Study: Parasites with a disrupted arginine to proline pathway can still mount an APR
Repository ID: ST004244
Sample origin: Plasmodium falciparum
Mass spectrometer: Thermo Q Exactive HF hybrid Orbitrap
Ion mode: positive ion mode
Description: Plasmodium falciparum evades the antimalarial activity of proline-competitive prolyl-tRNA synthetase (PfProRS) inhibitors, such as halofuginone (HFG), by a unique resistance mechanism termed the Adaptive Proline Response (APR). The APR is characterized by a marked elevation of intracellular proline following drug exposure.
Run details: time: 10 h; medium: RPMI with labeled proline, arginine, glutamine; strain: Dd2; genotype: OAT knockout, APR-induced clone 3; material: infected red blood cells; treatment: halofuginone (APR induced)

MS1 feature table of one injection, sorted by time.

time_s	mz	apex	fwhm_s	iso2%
567	135.098	1.4e6	1	-
567	159.969	4.1e5	1	-
567	100.076	2.7e6	1	-
567	141.959	3.6e6	2	-
567	118.071	1.9e6	1	-
568	182.985	3.2e6	6	-
568	144.982	1.4e6	9	-
568	146.980	6.4e5	2	-
568	194.115	5.7e5	3	-
568	74.096	2.6e6	1	-
568	172.133	7.8e5	5	-
568	130.159	7.2e5	2	-
568	175.119	2.3e6	6	-
568	116.071	2.1e6	2	-
568	141.000	6.2e5	5	-
569	74.096	2.4e6	1	-
569	116.071	3.3e6	1	17
569	130.159	7.0e5	1	-
569	117.087	1.6e6	3	-
569	115.087	1.1e6	2	-
569	156.077	8.6e5	3	-
569	74.096	2.7e6	4	-
569	102.128	9.0e5	2	-
569	124.087	7.9e5	6	-
570	182.985	3.4e6	3	-
570	116.071	2.9e6	2	-
570	159.969	6.5e5	3	-
570	130.159	6.2e5	2	-
570	194.115	4.3e5	2	-
570	84.960	1.5e6	4	-
570	216.085	9.8e5	2	-
570	100.076	2.8e6	4	-
571	133.097	3.5e6	1	-
571	72.081	1.9e6	1	-
571	102.128	8.6e5	3	-
571	159.969	6.6e5	2	-
571	146.980	5.3e5	5	-
572	144.982	1.1e6	1	-
572	130.159	7.1e5	3	-
572	141.000	5.3e5	2	-
572	73.078	6.5e5	1	-
572	90.104	7.0e5	1	-
572	89.107	2.6e6	2	-
572	147.113	1.6e6	1	-
572	158.027	1.5e6	3	-
572	84.960	1.3e6	4	-
572	118.065	5.3e5	4	-
573	125.986	3.4e6	1	-
573	187.225	1.2e6	1	-
573	189.135	4.0e5	1	-
573	89.107	3.1e6	1	-
573	117.087	6.7e5	2	-
573	118.086	2.7e6	2	-
573	167.013	1.8e6	3	-
573	84.081	5.7e5	1	-
573	216.085	9.8e5	4	-
573	144.982	8.5e5	5	-
574	141.959	2.7e6	1	-
574	133.097	2.5e6	3	-
574	169.095	1.3e6	1	-
574	73.078	1.3e6	2	-
574	175.119	1.1e6	2	-
574	74.096	2.6e6	3	-
574	125.986	3.4e6	2	-
574	118.071	2.7e6	2	-
574	189.135	7.8e5	2	14
574	129.102	4.6e5	1	-
574	84.081	2.2e6	1	-
575	118.071	3.5e6	1	-
575	167.013	1.7e6	2	-
575	175.119	1.5e6	1	-
575	124.087	7.4e5	4	-
575	115.087	7.2e5	1	-
575	157.079	5.4e5	5	-
575	73.078	1.5e6	7	-
575	90.104	1.3e6	3	-
575	100.076	2.8e6	3	-
575	117.087	1.1e6	3	-
575	197.173	3.9e5	11	-
575	133.097	3.2e6	2	-
575	84.081	3.1e6	2	-
575	116.071	2.5e6	2	-
575	175.119	1.4e6	4	-
575	129.102	8.9e5	3	-
575	115.087	7.7e5	1	-
575	172.133	7.5e5	5	-
575	156.077	6.0e5	4	-
575	231.065	4.6e5	6	-
576	191.077	9.7e5	4	-
576	148.110	4.6e5	4	-
576	141.959	2.8e6	4	-
576	74.096	2.5e6	2	-
576	189.135	3.9e5	2	-
577	133.097	2.7e6	3	-
577	167.013	1.8e6	2	-
577	131.090	9.1e5	2	-
577	90.104	1.3e6	8	-
577	158.027	1.8e6	3	-
578	100.076	2.8e6	2	-
578	144.982	7.5e5	1	-
578	118.086	2.3e6	1	-
578	84.960	1.3e6	9	-
578	74.096	2.2e6	3	-
578	102.128	8.9e5	5	-
578	184.986	5.7e5	2	-
578	159.969	4.5e5	2	-
579	131.090	5.9e5	3	-
579	100.076	3.0e6	1	-
579	118.086	2.5e6	2	-
579	158.027	1.7e6	2	-
579	167.013	1.5e6	2	-
579	229.155	1.1e6	4	-
579	172.133	7.9e5	2	-
579	143.997	4.4e5	2	-
579	216.085	1.2e6	16	-
579	118.071	1.1e6	2	-
579	141.000	7.0e5	3	-
580	133.097	1.0e6	1	-
580	177.119	3.2e6	1	-
580	74.096	2.5e6	2	-
580	118.086	2.4e6	3	-
580	187.225	1.4e6	7	-
580	247.166	9.8e5	27	-
580	144.982	9.1e5	2	-
580	124.087	8.4e5	10	-
580	130.159	7.1e5	3	-
580	118.065	5.3e5	7	-
581	133.097	6.3e5	2	-
581	100.076	2.9e6	1	-
581	73.078	8.1e5	2	-
581	130.159	6.4e5	1	-
582	144.982	8.3e5	1	-
582	141.000	5.7e5	2	-
583	100.076	2.8e6	2	-
583	74.096	2.4e6	2	-
583	130.159	7.5e5	6	-
583	125.986	3.2e6	3	-
583	172.133	7.7e5	1	-
583	197.173	4.0e5	3	-
584	100.076	2.9e6	1	-
584	141.959	2.5e6	4	-
584	182.985	2.2e6	1	-
584	184.986	5.6e5	3	-
584	146.980	4.8e5	9	-
585	89.107	1.9e6	7	-
585	167.013	1.5e6	10	-
585	143.997	4.2e5	7	-
585	141.959	2.6e6	2	-
586	125.986	2.9e6	2	-
586	74.096	2.5e6	2	-
586	125.986	3.0e6	1	-
586	144.982	1.4e6	7	-
586	159.969	7.1e5	2	-
586	146.980	6.2e5	4	-
587	118.065	5.2e5	4	-
587	125.986	3.0e6	3	-
587	172.133	7.9e5	5	-
587	90.104	4.3e5	2	-
588	144.982	1.2e6	2	-
588	122.071	6.1e5	1	-
588	72.081	3.1e6	2	-
589	74.096	2.5e6	3	-
589	130.159	7.7e5	2	-
589	124.087	7.6e5	2	-
589	199.189	5.5e5	9	-
589	118.065	5.2e5	2	-
589	144.048	4.6e5	1	-
589	90.104	3.8e5	2	-
589	100.076	2.9e6	2	-
589	182.985	2.5e6	1	-
589	279.093	1.3e6	80	-
589	197.173	4.2e5	6	-
589	102.128	9.4e5	7	-
589	118.065	5.4e5	2	-
590	172.133	7.6e5	1	-
590	158.027	1.8e6	4	-
590	122.072	1.7e6	2	-
590	141.000	6.4e5	6	-
590	130.159	7.3e5	2	-
590	124.087	7.2e5	2	-
591	167.013	1.2e6	1	-
591	172.133	7.8e5	1	-
591	144.048	7.0e5	5	5
591	234.181	5.9e5	6	-
591	130.086	4.5e5	3	-
591	143.997	3.8e5	30	-
592	196.170	3.1e6	68	-
592	74.096	2.5e6	1	-
592	267.107	4.8e5	6	-
592	125.986	2.8e6	3	-
592	72.081	2.0e6	1	-
592	122.072	1.9e6	1	-
592	266.115	1.5e6	5	6
592	187.225	1.4e6	4	-
592	172.133	7.6e5	4	-
592	130.159	7.5e5	1	-
592	124.087	7.1e5	1	-
592	199.189	5.4e5	3	-
592	141.000	5.5e5	1	-
593	144.982	1.2e6	2	-
593	174.160	1.1e6	5	-
593	130.159	7.5e5	5	-
593	184.986	5.2e5	4	-
593	124.087	7.4e5	3	-
593	188.176	4.3e5	1	-
594	118.065	4.5e5	1	-
594	158.027	1.6e6	2	-
594	122.072	7.4e5	1	-
594	141.000	5.8e5	2	-
595	72.081	1.6e6	2	-
595	174.160	1.3e6	3	-
595	100.076	2.8e6	3	-
595	125.986	2.6e6	3	-
595	199.189	5.2e5	4	-
595	195.088	4.4e5	6	-
595	147.113	7.1e5	1	-
596	74.096	2.3e6	3	-
596	158.027	1.5e6	1	-
596	141.959	2.5e6	6	-
596	216.085	1.1e6	3	-
596	147.113	6.5e5	1	-
596	125.986	2.6e6	2	-
596	167.013	1.1e6	3	-
596	124.087	7.2e5	3	-
596	141.000	6.0e5	2	-
596	146.980	5.8e5	1	-
597	182.985	2.6e6	6	19
597	158.027	1.7e6	3	-
597	159.969	5.7e5	4	-
597	203.150	1.6e6	5	7
597	144.982	1.4e6	3	-
598	74.096	2.6e6	2	-
598	100.076	2.8e6	1	-
598	72.081	1.2e6	2	-
598	199.189	4.7e5	1	-
599	141.000	5.6e5	1	-
599	187.225	1.5e6	11	-
599	100.076	2.9e6	2	-
599	125.986	2.6e6	4	-
599	188.176	1.5e6	8	-
599	124.087	7.4e5	3	-
599	118.066	5.3e5	2	-
600	100.076	2.8e6	1	-
600	118.065	5.6e5	8	-
600	102.128	8.9e5	8	-
600	159.969	4.9e5	3	-
600	184.986	4.9e5	4	-
600	194.115	4.2e5	3	-
601	216.085	1.1e6	3	-
601	141.000	5.8e5	2	-
601	74.096	2.5e6	1	-
601	118.086	1.6e6	8	-
602	125.986	2.5e6	6	-
602	167.013	1.1e6	5	-
602	195.088	4.4e5	51	-
602	197.173	4.1e5	3	-
602	74.096	2.4e6	6	-
602	144.982	1.4e6	6	-
602	141.959	2.5e6	2	-
602	146.980	6.4e5	3	-
603	158.027	1.9e6	5	-
603	216.085	1.1e6	8	-
603	141.000	6.3e5	4	-
603	118.065	4.9e5	2	-
603	184.986	4.7e5	3	-
604	118.086	1.6e6	2	-
604	102.128	8.4e5	1	-
604	124.087	6.9e5	2	-
604	100.076	2.7e6	2	-
604	158.027	1.6e6	1	-
604	118.065	5.3e5	3	-
605	172.133	8.6e5	14	-
605	130.159	7.7e5	3	-
605	241.154	5.6e5	39	-
605	72.081	7.5e5	3	-
605	194.115	5.1e5	3	-
605	158.027	1.6e6	2	-
605	197.173	3.8e5	3	-
605	144.982	1.4e6	2	-
605	102.128	8.6e5	4	-
605	184.986	4.8e5	5	-
606	100.076	2.9e6	2	-
606	182.985	2.5e6	7	-
606	118.086	1.6e6	1	-
606	159.969	4.9e5	3	-
606	141.000	5.7e5	1	-
607	74.096	2.4e6	1	-
607	118.086	1.5e6	2	-
607	167.013	1.0e6	1	-
607	130.159	7.6e5	2	-
608	141.000	5.8e5	2	-
608	144.982	1.4e6	2	-
608	167.013	1.0e6	2	-
608	100.076	2.8e6	2	-
608	124.087	7.3e5	4	-
608	194.115	4.9e5	3	-
608	159.969	4.0e5	2	-
608	141.959	2.0e6	2	-
609	144.982	1.3e6	1	-
609	130.159	7.1e5	2	-
610	279.093	1.2e6	2	-
610	130.159	7.0e5	2	-
610	194.115	4.7e5	2	-
610	141.959	2.7e6	2	-
610	144.982	1.4e6	2	-
610	141.000	5.4e5	2	-
610	159.969	5.1e5	4	-
610	184.986	4.5e5	3	-
610	100.076	2.9e6	2	-
610	167.013	1.0e6	2	-
610	102.128	8.4e5	2	-
610	197.173	4.1e5	6	-
611	74.096	2.2e6	2	-
611	125.986	2.2e6	2	-
611	146.980	6.3e5	2	-
611	118.065	5.4e5	2	-
612	158.027	1.7e6	4	-
612	216.085	1.1e6	8	-
613	100.076	2.8e6	3	-
613	84.960	8.1e5	9	-
613	141.000	5.7e5	4	-
613	146.980	4.6e5	1	-
613	141.959	1.3e6	3	-
613	100.076	2.8e6	1	-
614	167.013	9.9e5	3	-
614	125.986	2.1e6	3	-
614	146.980	5.2e5	2	-
615	125.986	2.0e6	2	-
616	141.959	2.9e6	2	-
616	182.985	2.4e6	3	-
616	144.982	1.5e6	2	-
616	279.093	1.2e6	6	-
616	247.166	7.6e5	23	-
616	146.980	7.0e5	2	-
616	184.986	5.2e5	2	-
616	158.027	1.5e6	1	-
616	102.128	8.9e5	4	-
616	130.159	7.8e5	3	-
616	194.115	5.3e5	2	-
616	141.000	5.7e5	1	-
616	118.065	5.7e5	3	-
617	100.076	3.1e6	4	-
617	158.027	1.6e6	1	-
617	159.969	5.2e5	3	-
617	184.986	4.4e5	6	-
617	100.076	2.8e6	2	-
617	167.013	9.8e5	4	-
618	197.173	4.0e5	9	-
618	141.959	2.0e6	3	-
618	144.982	1.3e6	2	-
618	130.159	7.8e5	3	-
618	194.115	5.6e5	6	-
618	118.086	1.5e6	1	-
618	102.128	8.2e5	1	-
618	167.013	8.4e5	1	-
619	100.076	2.7e6	2	-
619	158.027	1.7e6	3	-
619	216.085	1.1e6	3	-
619	141.000	5.9e5	4	-
620	279.093	1.3e6	3	-
620	144.982	1.2e6	1	-
620	125.986	2.1e6	2	-
620	118.086	1.5e6	3	-
620	167.013	9.8e5	2	-
620	124.087	7.2e5	4	-
621	102.128	8.5e5	3	-
621	118.065	5.1e5	1	-
621	159.969	4.3e5	2	-
621	216.085	1.1e6	2	-
621	84.960	7.2e5	2	-
621	74.096	2.3e6	2	-
621	158.027	1.6e6	1	-
621	167.013	8.5e5	1	-
621	118.065	4.9e5	1	-
622	84.960	7.4e5	9	-
622	187.225	1.4e6	3	-
623	118.086	1.5e6	4	-
623	156.150	9.8e5	7	-
623	100.076	2.8e6	2	-
623	184.986	4.1e5	2	-
624	197.173	3.8e5	6	-
624	141.000	5.9e5	5	-
624	141.959	2.4e6	3	-
625	100.076	2.9e6	1	-
625	167.013	1.0e6	6	-
625	102.128	8.2e5	4	-
625	146.980	7.9e5	1	-
625	141.959	3.5e6	3	-
625	182.985	3.3e6	4	-
625	159.969	6.6e5	5	-
625	184.986	5.3e5	4	-
625	124.087	6.9e5	4	-
626	100.076	3.0e6	1	-
626	187.225	1.4e6	2	-
626	146.980	6.6e5	2	-
626	124.087	6.1e5	2	-
626	194.115	5.5e5	5	-
627	172.133	8.3e5	21	-
627	102.128	8.3e5	2	-
627	74.096	2.4e6	2	-
